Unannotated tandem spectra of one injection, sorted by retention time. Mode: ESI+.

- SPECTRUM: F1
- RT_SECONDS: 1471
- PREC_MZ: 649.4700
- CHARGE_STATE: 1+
147.118	13
189.165	12
347.179	47
348.182	48
385.232	14
386.234	20
403.242	11
404.245	19
441.294	86
442.298	188
443.301	51
592.403	58
593.406	28
649.469	999

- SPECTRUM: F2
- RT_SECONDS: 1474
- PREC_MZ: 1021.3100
310.376	676
613.610	337
699.218	276
707.847	270
711.925	258
871.571	378
936.663	727
939.820	380
958.681	293
961.029	999
961.881	759
963.057	743
1002.937	775
1003.765	640

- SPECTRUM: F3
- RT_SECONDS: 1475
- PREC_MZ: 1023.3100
569.264	132
840.316	249
873.294	251
919.125	137
929.858	164
933.201	168
938.799	133
963.784	999
964.782	343
994.793	280
1005.714	461
1006.692	161
1010.963	338
1014.375	241

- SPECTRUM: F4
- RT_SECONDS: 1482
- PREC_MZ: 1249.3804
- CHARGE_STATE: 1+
133.145	56
148.173	58
223.064	111
237.080	999
238.081	157
239.076	122
328.963	57
407.995	66
463.862	68
481.742	55
739.595	57
817.621	70
976.757	56
1132.255	58

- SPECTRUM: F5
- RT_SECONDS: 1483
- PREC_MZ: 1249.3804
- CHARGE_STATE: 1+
205.865	36
221.020	39
223.065	117
224.061	41
237.080	999
238.080	170
311.097	48
340.402	39
398.362	41
515.293	41
723.834	39
828.334	40
1050.277	51
1103.117	37

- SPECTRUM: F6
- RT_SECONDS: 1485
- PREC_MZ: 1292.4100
633.786	326
944.585	251
960.511	360
1121.799	262
1145.547	254
1190.985	396
1191.928	282
1207.232	383
1263.892	477
1270.406	770
1274.589	999
1275.675	304
1283.556	472
1290.125	283

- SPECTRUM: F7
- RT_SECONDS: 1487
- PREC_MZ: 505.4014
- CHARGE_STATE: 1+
253.005	81
283.273	41
350.669	42
387.243	45
417.195	41
431.449	56
445.092	97
446.023	50
447.176	151
469.349	62
487.378	333
488.486	273
497.076	711
505.399	999

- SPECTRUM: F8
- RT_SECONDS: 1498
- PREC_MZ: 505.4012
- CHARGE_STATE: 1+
253.069	75
281.105	96
283.091	108
416.133	67
417.152	124
445.172	175
446.105	59
447.218	128
448.189	50
459.438	68
461.353	51
487.354	348
488.421	291
497.043	999

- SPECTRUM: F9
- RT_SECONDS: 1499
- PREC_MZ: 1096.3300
297.148	159
380.465	216
667.589	191
755.524	233
756.467	231
960.010	168
1011.241	205
1036.006	243
1036.756	207
1038.227	209
1066.304	276
1074.980	151
1077.140	293
1078.931	999

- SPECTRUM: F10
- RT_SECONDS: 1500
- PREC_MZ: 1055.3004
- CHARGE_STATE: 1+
267.024	111
281.083	454
282.021	139
341.039	142
355.037	999
356.042	472
356.997	461
429.070	400
430.105	253
431.102	229
503.048	335
504.099	194
505.147	372
1039.130	302

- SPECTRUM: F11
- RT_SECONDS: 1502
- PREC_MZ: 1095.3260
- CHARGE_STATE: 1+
309.148	190
330.236	125
418.456	140
828.664	176
885.631	149
1010.489	154
1035.653	173
1037.869	253
1059.142	113
1075.138	433
1075.932	379
1077.866	999
1078.977	179
1084.298	468

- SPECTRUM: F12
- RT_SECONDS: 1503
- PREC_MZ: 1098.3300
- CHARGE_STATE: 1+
831.816	134
915.872	138
978.392	80
981.855	73
1015.956	71
1039.803	999
1041.724	75
1062.167	112
1075.164	120
1075.966	623
1078.300	95
1080.050	409
1080.927	334
1081.938	83

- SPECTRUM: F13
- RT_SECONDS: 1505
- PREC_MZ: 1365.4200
695.469	598
810.647	508
939.862	871
949.588	848
994.595	405
1062.920	312
1227.175	584
1264.441	393
1280.795	572
1299.795	205
1307.047	746
1334.015	615
1343.595	722
1347.241	999

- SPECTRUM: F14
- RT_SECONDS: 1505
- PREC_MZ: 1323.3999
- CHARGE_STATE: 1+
168.819	40
209.907	45
223.065	88
224.802	35
237.080	999
238.081	185
239.075	100
261.774	39
297.694	36
362.345	41
709.223	46
1130.783	43
1153.582	39
1222.629	44

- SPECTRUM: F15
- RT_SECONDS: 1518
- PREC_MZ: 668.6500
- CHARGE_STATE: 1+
283.264	25
311.296	949
312.299	999
313.302	193
668.649	218

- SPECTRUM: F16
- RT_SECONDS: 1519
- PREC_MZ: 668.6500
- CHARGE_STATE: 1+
283.242	30
311.354	916
312.286	999
313.252	237
356.361	39
357.423	54
668.647	924

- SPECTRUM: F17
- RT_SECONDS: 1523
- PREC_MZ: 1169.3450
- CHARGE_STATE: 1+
407.265	194
519.360	999
786.640	550
863.552	279
960.049	308
988.669	232
1085.311	667
1110.981	389
1113.901	257
1114.663	725
1134.966	383
1136.870	204
1152.446	415
1153.116	730

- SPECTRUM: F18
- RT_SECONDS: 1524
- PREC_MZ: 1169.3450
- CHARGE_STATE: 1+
385.290	83
519.356	316
586.700	76
705.362	90
785.588	81
818.711	82
949.619	112
1110.942	116
1111.547	119
1113.790	107
1134.802	90
1148.187	74
1150.914	226
1151.850	999

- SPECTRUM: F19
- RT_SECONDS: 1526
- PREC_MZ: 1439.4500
839.679	336
1132.942	507
1273.461	308
1274.870	251
1338.777	648
1351.734	566
1354.488	436
1374.358	320
1376.070	364
1378.449	999
1382.738	770
1389.142	585
1389.877	266
1401.329	422

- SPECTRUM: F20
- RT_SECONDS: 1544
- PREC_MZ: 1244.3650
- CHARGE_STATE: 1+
585.752	315
910.916	345
980.942	333
1074.946	445
1153.124	314
1185.476	313
1187.791	647
1191.101	535
1208.906	400
1214.915	939
1215.739	342
1219.790	337
1226.886	576
1227.948	999

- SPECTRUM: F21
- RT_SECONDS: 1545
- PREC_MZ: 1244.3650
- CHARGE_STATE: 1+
643.874	429
846.498	166
913.515	152
1098.110	160
1113.018	273
1158.630	175
1184.056	412
1187.013	238
1207.019	161
1209.996	261
1213.235	175
1213.949	449
1226.111	668
1227.040	999

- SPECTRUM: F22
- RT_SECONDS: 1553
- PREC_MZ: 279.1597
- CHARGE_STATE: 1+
149.024	999

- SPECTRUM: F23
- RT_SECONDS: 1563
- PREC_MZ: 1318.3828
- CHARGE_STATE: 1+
635.388	141
821.394	240
1014.374	140
1080.627	146
1119.316	142
1141.826	155
1154.306	188
1176.562	157
1183.923	262
1260.206	584
1276.825	204
1283.274	172
1284.361	133
1301.007	999

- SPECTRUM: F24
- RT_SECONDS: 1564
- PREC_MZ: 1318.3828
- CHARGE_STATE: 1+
970.015	682
1103.335	439
1148.449	316
1175.319	326
1221.018	413
1232.645	999
1256.648	588
1258.574	722
1259.900	520
1263.197	551
1282.240	823
1284.596	497
1290.642	430
1300.699	360

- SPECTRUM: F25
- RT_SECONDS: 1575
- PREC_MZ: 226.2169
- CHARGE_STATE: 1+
86.113	895
100.112	999
109.144	44
123.068	164
127.137	72
141.120	603
165.144	45
166.184	946
167.159	636
168.115	201
184.211	91
192.191	35
208.239	219
209.221	75

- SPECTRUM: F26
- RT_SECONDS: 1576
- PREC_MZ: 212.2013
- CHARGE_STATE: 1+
86.116	999
100.088	430
114.067	31
123.146	157
124.118	30
141.096	395
152.126	239
154.152	134
155.197	89
169.140	34
170.108	51
180.194	37
193.143	29
194.227	160

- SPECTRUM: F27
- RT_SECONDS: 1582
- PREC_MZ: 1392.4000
669.628	278
1043.999	435
1118.857	285
1160.857	298
1226.757	360
1243.360	366
1307.639	290
1314.879	456
1327.346	993
1338.659	256
1354.138	245
1357.787	245
1373.981	999
1375.097	605

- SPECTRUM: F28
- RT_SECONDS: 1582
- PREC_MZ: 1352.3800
280.997	175
324.951	118
341.027	268
342.086	126
355.033	796
356.013	285
357.006	237
429.041	999
430.082	483
431.058	320
503.087	378
504.051	228
505.091	222
1335.135	192

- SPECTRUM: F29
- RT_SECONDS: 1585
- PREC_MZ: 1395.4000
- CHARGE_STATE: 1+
833.828	174
1046.850	157
1048.345	159
1063.326	225
1144.043	699
1262.824	160
1263.714	225
1310.771	180
1336.161	268
1359.366	209
1360.155	341
1365.192	181
1377.225	999
1378.122	207

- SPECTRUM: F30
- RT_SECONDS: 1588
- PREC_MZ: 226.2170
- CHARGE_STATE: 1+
83.092	14
100.076	430
127.169	15
140.054	29
141.120	214
150.128	81
166.086	311
167.212	235
168.158	91
180.190	19
184.129	49
208.182	120
209.192	48
226.216	999

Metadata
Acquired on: LTQ Velos ETD
Method: LC-MS/MS lipidomics, positive mode
Run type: pooled QC
Dataset: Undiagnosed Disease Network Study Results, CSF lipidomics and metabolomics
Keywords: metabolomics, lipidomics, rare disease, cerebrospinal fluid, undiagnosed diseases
